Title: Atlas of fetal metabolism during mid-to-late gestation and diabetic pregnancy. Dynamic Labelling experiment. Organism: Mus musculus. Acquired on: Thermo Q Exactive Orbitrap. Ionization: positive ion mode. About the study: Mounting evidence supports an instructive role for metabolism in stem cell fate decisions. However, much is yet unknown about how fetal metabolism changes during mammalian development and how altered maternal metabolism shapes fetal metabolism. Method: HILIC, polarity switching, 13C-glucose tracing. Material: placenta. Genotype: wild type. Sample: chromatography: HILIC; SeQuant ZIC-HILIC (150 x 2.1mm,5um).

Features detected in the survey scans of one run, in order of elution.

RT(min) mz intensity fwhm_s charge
0.35 79.0218 3.3e5 27 -
0.46 104.0709 1.4e5 13 -
0.80 104.0708 1.5e5 20 -
1.02 104.0709 1.6e5 13 -
1.24 79.0217 3.4e5 50 -
1.63 504.3227 2.5e6 13 1
1.63 487.2962 7.6e5 13 1
1.68 466.1745 2.6e5 9 -
1.73 109.1013 2.3e5 9 -
1.78 282.2784 1.5e8 13 1
1.78 280.2631 2.4e7 13 1
1.78 563.5497 1.3e7 13 1
1.78 256.2630 1.1e7 13 1
1.78 284.2939 5.3e6 13 1
1.78 263.2365 3.6e6 13 1
1.78 265.2521 3.4e6 13 1
1.78 561.5341 2.7e6 13 1
1.78 387.1793 1.7e6 13 -
1.78 247.2416 1.2e6 13 1
1.78 245.2259 9.1e5 13 -
1.78 782.5674 5.2e5 16 1
1.78 310.3095 4.4e5 13 -
1.78 198.1849 3.9e5 13 -
1.78 184.1693 3.7e5 13 -
1.78 758.5672 3.3e5 16 1
1.78 212.2005 3.3e5 13 -
1.78 226.2161 3.1e5 13 -
1.78 70.5689 2.9e5 13 -
1.78 142.1224 2.9e5 13 -
1.78 559.5185 2.8e5 16 1
1.78 156.1381 2.8e5 13 -
1.78 170.1536 2.7e5 13 -
1.78 135.1166 2.3e5 13 -
1.78 149.1323 2.2e5 16 -
1.78 760.5826 2.1e5 19 1
1.78 784.5812 2.1e5 16 1
1.78 810.5985 2.1e5 19 1
1.78 118.0652 2.1e5 16 -
1.78 806.5673 2.0e5 19 1
1.78 105.0702 1.9e5 13 -
1.78 240.2318 1.7e5 16 -
1.78 163.1478 1.6e5 13 -
1.78 153.0908 1.4e5 16 -
1.78 210.1850 1.4e5 13 -
1.78 734.5672 1.4e5 19 1
1.78 123.1168 1.3e5 22 -
1.78 128.1069 1.3e5 13 -
1.78 808.5823 1.2e5 16 1
1.78 732.5512 1.2e5 19 1
1.78 224.2003 1.1e5 13 -
1.78 786.5979 1.1e5 22 1
1.78 182.1536 1.1e5 19 -
1.84 298.2733 2.5e6 13 1
1.84 296.2576 2.0e6 13 1
1.84 316.2838 1.3e6 13 -
1.84 228.2318 1.0e6 13 -
1.84 278.2474 9.5e5 13 1
1.84 703.5730 9.5e5 13 1
1.84 314.2681 6.8e5 9 -
1.84 292.2262 5.9e5 13 1
1.84 243.1826 3.9e5 13 -
1.84 283.1170 3.5e5 13 -
1.84 701.5572 2.5e5 16 -
1.84 279.2312 2.4e5 13 -
1.84 261.2211 1.8e5 13 -
1.84 401.1584 1.7e5 13 -
1.84 95.0859 1.5e5 55 -
1.84 228.1954 1.4e5 16 -
1.84 255.1585 1.3e5 13 -
1.84 281.2470 1.3e5 9 -
1.84 119.0491 1.3e5 16 -
1.84 288.2890 1.2e5 13 -
1.89 524.3700 8.3e6 13 1
1.89 544.3384 2.3e6 10 -
1.89 522.3545 2.1e6 10 -
1.89 294.2420 8.9e5 13 1
1.89 163.1326 6.9e5 16 -
1.89 400.3412 6.3e5 10 -
1.89 276.2316 4.3e5 13 1
1.89 312.2524 2.8e5 13 -
1.89 310.2368 2.7e5 13 -
1.89 482.3231 1.7e5 13 -
1.89 330.2629 1.7e5 19 -
1.89 107.0705 1.6e5 16 -
1.89 308.2213 1.5e5 16 -
1.89 195.1377 1.5e5 16 -
1.89 290.2108 1.4e5 13 -
1.89 123.0804 1.4e5 19 -
1.89 184.0729 1.1e5 13 -
1.94 496.3386 2.0e7 13 1
1.94 520.3387 2.0e6 10 -
1.94 226.1797 1.4e6 19 -
1.94 172.1329 1.4e6 13 1
1.94 109.1014 6.6e5 16 1
1.94 347.2208 6.3e5 9 -
1.94 155.1064 6.1e5 13 1
1.94 245.1854 3.3e5 9 -
1.94 173.1170 2.9e5 13 -
1.94 345.2052 1.9e5 13 -
2.00 241.1905 2.7e6 9 -
